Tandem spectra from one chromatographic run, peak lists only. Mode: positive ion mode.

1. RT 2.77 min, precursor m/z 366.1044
85.027=6;119.051=9;124.992=4;143.005=4;
147.045=17;153.019=25;175.040=34;177.056=17;
179.027=4;179.070=3;201.008=4;203.025=8;
207.067=83;219.016=7;237.029=9;252.053=4;
261.053=4;301.071=4;303.087=36;304.092=7;
325.079=46;334.084=53;343.087=100;344.089=7;
351.108=12;359.053=4

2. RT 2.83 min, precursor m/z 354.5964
93.075=9;122.038=8;143.001=10;157.975=10;
158.995=19;161.141=9;167.072=94;168.075=16;
177.062=9;185.014=8;186.035=8;188.054=9;
189.092=13;191.028=16;197.094=9;199.016=10;
201.062=19;202.985=13;218.983=8;219.017=25;
244.999=12;249.118=43;251.059=12;263.177=8;
286.043=20;301.071=100;302.065=9;304.031=10;
309.087=9;314.087=9;320.112=9;325.103=8;
333.073=21;334.087=10;334.325=9;344.093=11

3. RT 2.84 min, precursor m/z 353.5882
116.985=9;124.085=8;163.061=10;163.146=7;
167.030=9;167.072=25;168.075=7;172.090=7;
177.005=7;177.032=9;179.024=9;181.093=7;
186.033=8;201.055=18;210.018=7;211.060=13;
216.057=9;219.018=9;222.022=8;250.754=7;
265.079=10;273.046=7;277.035=7;280.074=10;
286.044=19;301.072=100;304.111=11;311.057=8;
311.080=8;314.068=7;316.092=13;331.093=10;
333.046=8;333.080=7;337.098=8;350.005=7

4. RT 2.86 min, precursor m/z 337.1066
81.034=5;121.026=7;137.059=10;158.993=10;
161.037=6;189.087=7;195.035=6;207.074=9;
209.049=6;213.100=6;231.091=6;232.060=7;
236.084=7;237.033=13;245.100=5;249.145=6;
251.033=7;263.018=6;272.026=7;273.055=10;
274.038=6;275.078=5;279.052=8;280.921=5;
284.993=9;288.052=7;290.043=6;294.918=12;
296.916=7;297.080=14;309.092=6;312.930=12;
316.076=5;319.165=8;335.125=7;337.104=100

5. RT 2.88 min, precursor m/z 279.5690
158.011=11;159.017=12;160.016=16;163.053=13;
165.072=12;169.059=15;181.025=16;183.158=14;
186.007=23;186.035=15;194.069=11;201.047=11;
204.019=23;204.975=15;207.067=13;213.921=22;
219.065=14;220.024=14;221.115=11;222.028=100;
222.068=22;223.031=18;226.019=13;233.059=12;
236.067=13;236.085=10;236.962=11;237.018=12;
237.217=14;239.024=18;240.041=38;243.050=15;
251.062=14;265.084=16;268.065=14;269.092=18

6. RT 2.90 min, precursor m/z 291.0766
119.047=9;140.001=9;150.066=9;157.124=10;
158.038=8;183.049=9;186.009=19;189.071=17;
192.056=11;204.022=41;207.990=8;209.051=8;
221.064=21;222.031=100;227.077=11;228.104=12;
230.025=9;238.919=11;240.038=24;250.052=9;
251.089=9;261.052=8;262.078=9;263.028=9;
263.069=17;264.084=11;265.080=11;266.082=16;
268.051=9;270.055=18;277.087=8;280.070=10;
281.025=9;289.035=10;289.070=11;289.160=10

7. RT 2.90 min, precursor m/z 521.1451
115.876=7;137.060=12;161.014=7;162.067=7;
170.043=12;175.038=23;177.054=7;201.057=32;
207.069=100;208.069=15;213.057=12;234.065=8;
243.105=6;252.074=6;262.068=7;272.133=8;
277.088=8;290.057=15;296.099=7;305.081=39;
306.088=14;325.108=12;337.066=15;337.109=53;
338.116=11;355.121=35;359.096=11;359.119=17;
379.357=12;383.085=7;395.110=11;416.103=7;
429.086=8;484.132=7;507.506=17;518.185=11

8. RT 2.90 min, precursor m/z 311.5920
121.992=18;137.064=19;140.001=28;158.010=27;
160.019=8;176.024=25;177.056=12;186.010=11;
201.055=17;204.018=60;205.066=19;221.059=11;
222.028=100;222.069=11;222.092=9;223.035=10;
225.082=7;233.054=11;234.061=13;234.745=10;
237.102=10;240.043=40;250.060=8;254.091=12;
264.086=8;265.068=29;266.091=17;269.903=8;
278.056=10;279.066=8;280.104=10;290.052=18;
293.074=8;294.083=11;305.088=15;307.098=20

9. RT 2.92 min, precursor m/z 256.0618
93.068=7;119.045=10;120.054=7;133.104=6;
134.977=7;143.001=13;147.043=13;155.092=6;
157.038=9;160.030=7;175.041=15;176.039=8;
177.006=24;179.024=13;201.034=7;203.023=27;
204.036=13;205.049=12;207.064=100;208.072=13;
212.268=9;213.038=10;213.267=6;219.021=12;
221.039=15;222.043=24;223.003=6;223.043=7;
227.053=8;231.032=7;231.934=8;236.100=7;
238.214=6;239.028=8;252.946=15;256.064=30

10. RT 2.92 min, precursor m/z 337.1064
87.042=6;117.035=6;138.013=5;145.031=5;
149.061=6;149.099=4;167.038=6;176.039=5;
177.055=17;201.013=6;207.043=5;207.066=9;
215.093=6;218.079=4;219.005=9;224.940=5;
232.059=7;234.989=5;241.067=5;245.082=4;
263.061=5;276.904=5;281.028=6;294.072=5;
294.910=8;297.110=6;302.078=4;305.100=8;
308.853=5;309.123=4;312.939=8;317.058=8;
319.150=4;325.111=13;330.051=5;337.109=100

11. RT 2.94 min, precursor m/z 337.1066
98.976=5;133.105=5;145.035=10;147.080=6;
158.996=5;161.074=5;162.992=5;167.088=5;
168.009=9;170.105=6;175.038=10;177.054=26;
188.055=6;192.041=4;207.070=12;209.995=5;
218.099=7;220.029=5;235.080=5;245.065=5;
247.119=5;258.079=7;269.039=5;283.049=7;
294.920=9;305.137=7;307.072=5;310.036=7;
311.043=5;311.160=7;312.930=6;314.923=7;
320.205=5;325.087=6;332.055=6;337.108=100

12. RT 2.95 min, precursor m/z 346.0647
85.102=20;137.058=13;143.000=17;144.979=15;
153.057=13;177.058=21;181.039=18;182.051=34;
199.175=16;208.076=13;211.072=16;217.853=12;
219.051=15;220.032=30;223.130=31;227.967=15;
237.027=15;261.031=18;262.050=23;265.092=15;
289.998=13;302.045=13;309.023=13;316.071=18;
317.035=15;321.052=26;324.073=50;325.097=13;
326.066=15;326.124=14;329.060=14;332.059=58;
333.078=25;337.091=15;338.067=13;346.067=100

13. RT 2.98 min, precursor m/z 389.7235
86.098=11;112.090=5;115.053=3;130.065=6;
132.081=3;137.100=4;138.132=3;159.093=4;
161.093=7;165.094=12;185.105=4;207.070=4;
207.100=3;212.143=3;227.157=3;237.133=6;
245.090=3;254.155=3;255.166=5;284.137=4;
288.151=3;298.164=6;331.032=3;331.934=3;
340.202=13;340.709=6;341.195=4;343.197=4;
351.218=3;354.207=9;375.736=15;376.231=8;
381.207=4;381.717=4;388.125=3;389.723=100

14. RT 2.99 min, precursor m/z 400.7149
91.052=6;93.070=6;97.027=6;98.979=6;
134.996=6;141.068=7;147.042=8;150.010=7;
153.057=10;167.071=8;168.079=7;177.055=15;
200.988=6;237.034=9;246.068=6;254.083=7;
295.063=11;302.911=9;304.071=7;324.028=9;
330.887=6;339.089=14;340.029=6;367.093=9;
371.119=9;372.141=6;373.125=7;375.716=6;
377.088=6;378.133=6;385.106=19;387.128=7;
389.722=9;390.222=9;391.025=9;400.715=100

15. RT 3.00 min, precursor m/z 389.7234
86.096=10;114.095=3;128.066=3;138.101=6;
149.026=4;159.089=4;165.096=3;170.052=4;
171.089=6;176.108=4;179.108=9;185.100=3;
195.115=4;199.078=3;203.019=4;207.063=7;
207.089=4;237.121=3;254.164=4;257.153=3;
274.096=3;333.673=5;334.183=6;340.211=15;
340.702=4;341.197=5;346.179=3;348.432=3;
354.210=6;354.710=7;369.135=3;375.728=17;
376.230=15;376.727=6;381.199=4;389.722=100

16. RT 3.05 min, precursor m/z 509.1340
107.048=3;127.040=5;145.050=3;147.011=4;
161.055=6;175.004=3;177.057=18;178.061=4;
179.077=4;187.061=6;192.090=5;207.069=10;
225.047=7;245.055=4;245.088=5;246.091=5;
259.042=4;263.163=4;289.117=4;291.104=5;
307.129=8;311.100=4;337.118=4;350.132=4;
358.100=4;395.067=7;432.862=3;433.154=4;
451.168=12;456.214=3;473.213=12;494.178=100;
495.177=16;495.572=5;507.144=3;509.129=20

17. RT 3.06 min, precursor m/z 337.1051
99.123=5;119.087=5;120.094=4;157.071=4;
161.061=6;167.038=3;168.066=4;177.054=6;
191.022=4;200.000=4;207.064=5;222.029=3;
223.061=4;235.050=3;238.006=4;264.125=8;
264.970=3;265.027=3;277.040=4;277.181=4;
279.101=5;286.132=4;294.919=5;296.095=4;
296.908=4;305.085=4;307.085=4;314.923=3;
317.938=4;322.095=4;325.690=5;327.156=5;
332.049=5;335.131=8;335.226=4;337.106=100

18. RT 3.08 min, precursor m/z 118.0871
115.506=12;118.085=100

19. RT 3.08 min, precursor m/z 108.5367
87.004=55;88.994=32;96.009=100;99.952=17

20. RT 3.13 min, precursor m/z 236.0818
93.068=10;107.087=9;121.101=62;122.103=25;
123.077=11;131.085=10;143.004=21;149.098=100;
159.016=17;159.062=10;161.016=16;166.044=19;
170.996=17;171.116=9;177.002=33;179.023=15;
184.940=9;202.071=25;203.020=29;204.022=19;
207.051=9;212.955=13;213.070=15;216.942=14;
221.029=30;224.112=11;224.952=12;227.137=11;
229.999=11;233.039=15;233.067=9;236.083=45

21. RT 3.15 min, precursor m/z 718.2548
131.051=15;137.062=19;138.066=7;149.061=14;
151.042=24;151.077=5;163.075=13;164.048=6;
167.070=17;177.056=15;178.061=10;179.072=8;
181.052=11;181.088=8;183.065=5;191.072=73;
192.072=7;193.088=10;209.051=10;209.082=100;
210.082=9;223.042=15;235.101=5;249.076=5;
263.095=6;267.103=5;327.127=8;329.146=8;
330.097=9;355.121=11;357.135=6;360.151=5;
387.145=96;388.148=23;579.215=5;718.260=9

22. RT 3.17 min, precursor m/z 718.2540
131.051=4;137.061=13;149.059=4;151.041=6;
163.076=5;167.073=6;177.055=12;181.047=6;
191.072=30;192.076=5;207.068=8;209.081=100;
210.084=17;223.047=4;229.089=4;263.095=4;
325.108=5;330.103=8;337.110=3;357.129=3;
385.135=3;387.145=83;388.149=23;389.163=4;
417.155=15;418.156=3;716.327=4;718.251=5

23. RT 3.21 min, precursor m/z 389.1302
97.025=7;99.042=8;127.039=12;147.083=7;
148.019=7;163.038=8;186.056=8;191.063=9;
192.049=7;213.068=24;219.019=8;222.020=9;
222.070=23;225.042=9;226.160=7;253.079=7;
256.081=8;264.076=9;265.082=12;274.089=8;
285.082=31;288.177=7;294.090=18;304.016=7;
307.094=20;319.126=10;319.716=7;323.713=10;
325.088=7;329.149=7;337.053=8;337.106=100;
338.840=7;347.198=7;367.043=7;387.341=7

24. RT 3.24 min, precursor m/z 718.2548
131.051=10;137.062=12;149.065=12;151.040=24;
163.075=8;167.072=14;177.056=12;179.068=10;
181.051=45;191.073=49;193.031=8;206.096=9;
207.066=29;208.069=18;209.082=100;210.086=14;
233.083=8;263.092=21;312.093=8;323.088=9;
325.113=13;326.114=8;329.141=8;339.113=9;
355.114=12;387.111=18;387.145=78;388.148=25;
407.070=8;417.133=10;417.157=9;635.213=10;
659.312=8;675.273=8;715.650=8;718.265=12

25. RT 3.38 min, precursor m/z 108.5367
86.007=25;87.004=100;95.004=27;95.934=16;
95.993=18;96.008=86;98.008=17;105.027=29

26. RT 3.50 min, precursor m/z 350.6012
98.975=8;116.986=6;143.004=19;157.018=7;
158.998=6;161.011=15;177.008=15;179.021=8;
201.040=6;203.024=26;205.062=8;219.014=6;
221.042=10;222.067=7;243.057=8;245.041=7;
250.061=7;251.071=8;252.074=6;263.055=11;
265.093=6;272.065=43;277.074=8;278.062=10;
281.070=42;290.058=12;293.082=18;296.076=7;
315.038=9;315.082=100;316.085=8;321.084=14;
324.079=13;325.106=37;326.113=19;337.108=16

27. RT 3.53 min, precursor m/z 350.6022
98.974=15;127.040=9;177.001=10;203.025=44;
219.087=10;221.036=18;227.071=10;233.061=17;
237.030=17;249.114=9;249.888=10;263.060=9;
264.071=13;265.065=13;272.064=25;272.272=11;
275.074=12;276.943=10;277.093=11;281.036=9;
281.068=19;283.102=15;293.082=12;294.077=10;
304.808=11;305.082=11;306.908=9;307.099=9;
309.926=9;315.079=100;321.045=11;323.066=10;
324.086=35;325.030=10;325.109=21;337.107=21

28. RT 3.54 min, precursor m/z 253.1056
99.046=8;99.981=7;105.038=12;121.061=9;
123.021=7;123.044=25;137.052=15;138.053=8;
144.983=7;146.961=8;158.000=6;164.087=6;
167.994=7;179.069=48;180.077=6;194.989=5;
198.907=9;202.030=7;203.019=9;208.926=4;
210.128=7;212.962=20;216.899=7;217.039=8;
224.003=6;234.954=19;235.953=10;241.940=11;
242.936=11;253.102=100

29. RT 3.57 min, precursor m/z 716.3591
157.099=6;167.084=2;169.135=2;175.042=2;
185.091=4;195.079=2;197.127=5;198.133=2;
207.066=8;254.115=5;272.128=4;282.149=4;
351.168=3;358.219=2;367.189=2;369.182=7;
375.162=2;377.664=2;420.185=3;454.270=6;
455.271=2;464.250=4;482.269=4;500.242=2;
501.256=2;518.261=5;601.347=2;629.336=3;
680.342=2;688.358=4;696.368=4;697.385=2;
698.349=6;699.358=4;714.381=36;716.361=100

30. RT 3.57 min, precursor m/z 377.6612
184.074=2;189.072=2;193.079=2;199.071=2;
219.023=2;233.108=2;236.081=2;237.090=2;
253.074=3;259.117=2;262.099=2;280.098=3;
284.136=2;292.126=2;296.130=2;297.107=2;
311.139=4;312.151=2;314.132=2;325.666=2;
329.285=2;331.653=3;334.155=2;335.127=3;
337.151=2;340.655=6;354.152=4;354.654=13;
355.161=4;360.152=3;362.656=6;363.151=3;
363.656=3;368.655=15;369.158=2;377.660=100

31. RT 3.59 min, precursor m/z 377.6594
120.085=1;168.034=1;202.886=1;205.066=1;
217.095=1;225.087=1;250.088=2;254.086=1;
269.104=1;285.115=1;289.071=1;289.099=1;
291.126=1;292.124=1;298.114=1;308.130=1;
315.097=1;320.144=1;328.159=1;331.148=1;
339.148=1;339.650=1;340.653=1;348.158=1;
354.152=2;354.656=7;355.159=5;360.151=2;
362.653=7;363.158=3;363.660=1;368.655=14;
369.156=4;369.659=1;370.666=1;377.659=100

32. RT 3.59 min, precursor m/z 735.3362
151.038=8;207.066=12;273.082=6;311.096=6;
328.382=7;362.659=16;363.660=10;368.652=14;
376.667=19;377.168=13;377.659=100;378.162=43;
378.663=13;476.284=8;497.567=7;501.279=7;
513.659=8;533.195=11;664.305=11;679.322=7;
680.327=16;690.321=7;692.339=37;693.350=16;
694.344=12;708.326=10;708.380=14;709.364=20;
710.345=14;711.297=8;711.363=9;716.363=21;
720.331=39;720.808=7;721.332=12;735.337=53

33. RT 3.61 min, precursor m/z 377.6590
163.878=3;165.076=2;177.084=3;180.187=2;
215.078=2;217.096=3;222.100=2;230.293=2;
252.101=4;258.133=3;274.109=2;285.108=2;
292.107=3;302.108=3;306.106=2;308.142=3;
311.138=2;326.913=2;327.123=2;339.142=3;
339.653=3;340.154=3;346.150=3;353.650=5;
354.161=3;354.656=19;355.155=5;355.654=3;
358.110=2;359.655=7;360.155=3;362.654=7;
363.158=6;368.656=12;369.155=8;377.660=100

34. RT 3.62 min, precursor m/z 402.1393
105.034=47;127.036=10;158.998=9;177.004=8;
184.014=8;203.025=16;205.057=7;217.065=17;
219.009=9;220.073=11;221.043=10;228.058=7;
235.076=20;244.066=12;263.047=16;268.081=12;
269.088=100;272.815=7;277.090=10;278.051=7;
278.089=42;289.088=8;290.101=7;298.094=54;
307.095=30;311.109=12;316.105=12;321.075=7;
321.114=14;329.112=9;335.151=13;339.091=9;
342.117=9;350.113=33;356.137=8;365.076=7

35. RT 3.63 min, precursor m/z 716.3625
177.058=15;181.098=8;195.116=7;199.110=7;
205.052=8;207.065=24;246.112=6;305.099=6;
309.145=7;325.120=8;331.958=6;337.113=11;
340.150=6;352.174=6;353.178=6;355.206=6;
359.122=6;385.132=10;415.094=6;437.227=8;
451.875=6;454.256=9;456.169=6;464.256=9;
531.205=8;539.088=8;543.176=6;567.562=7;
625.324=8;671.378=7;672.344=7;689.399=9;
698.369=6;712.760=8;714.389=38;716.369=100

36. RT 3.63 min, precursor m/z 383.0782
84.962=9;105.034=100;106.033=8;131.951=5;
137.064=6;140.069=8;153.023=6;184.005=4;
207.066=9;213.065=8;224.241=8;235.046=6;
246.003=6;255.971=6;286.029=5;303.194=6;
304.744=5;307.081=5;309.128=5;313.091=15;
320.063=5;323.069=6;323.112=5;324.286=6;
331.211=8;333.142=6;337.925=6;340.094=5;
345.895=10;356.111=6;360.084=7;360.874=6;
363.141=6;366.152=7;381.240=5;383.078=12

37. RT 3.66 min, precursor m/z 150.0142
88.014=7;89.050=10;121.028=11;121.102=9;
122.022=19;124.053=10;128.012=6;132.961=7;
133.029=5;146.029=8;147.000=8;150.016=100

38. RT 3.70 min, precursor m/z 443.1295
107.085=12;145.049=10;179.024=11;201.057=12;
233.071=11;289.053=15;289.077=13;295.085=13;
304.072=26;304.269=10;305.061=16;310.081=13;
311.089=13;314.109=13;323.082=12;328.085=13;
338.091=26;347.100=41;353.098=22;354.105=10;
359.109=14;361.098=17;362.103=100;363.113=12;
365.102=13;367.103=16;370.167=11;371.101=32;
376.104=15;382.104=14;383.160=16;391.107=47;
397.101=11;405.086=11;424.081=11;434.128=62

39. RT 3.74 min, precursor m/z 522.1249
121.097=3;133.026=4;145.033=4;176.038=4;
186.991=4;207.062=4;214.053=4;229.198=3;
231.058=14;236.983=4;241.039=4;247.939=4;
258.140=5;274.072=100;275.074=13;298.036=4;
312.038=4;312.969=5;337.112=5;367.099=6;
433.956=4;441.261=4;453.683=5;453.947=4;
464.831=5;476.071=4;478.072=6;494.818=4;
498.490=4;504.120=4;505.232=4;507.500=19;
511.717=4;519.010=4;520.156=4;522.122=63

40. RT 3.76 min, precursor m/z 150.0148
122.023=4;131.985=8;132.003=12;133.007=6;
133.101=5;140.019=6;146.029=14;147.032=16;
150.016=100

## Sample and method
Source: Citrus sinensis
Mass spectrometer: maXis 4G
Preparation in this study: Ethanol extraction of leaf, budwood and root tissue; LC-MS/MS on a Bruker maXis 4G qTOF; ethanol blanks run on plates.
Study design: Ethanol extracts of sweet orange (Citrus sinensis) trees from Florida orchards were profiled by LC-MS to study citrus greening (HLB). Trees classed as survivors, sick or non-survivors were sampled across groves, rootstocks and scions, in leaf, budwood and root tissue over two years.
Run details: setting: orchard grove; material: Budwood; disease rating: 1; genotype: rootstock Swingle; extract: ethanol; strain: Hamlin scion; health: Survivor
Project: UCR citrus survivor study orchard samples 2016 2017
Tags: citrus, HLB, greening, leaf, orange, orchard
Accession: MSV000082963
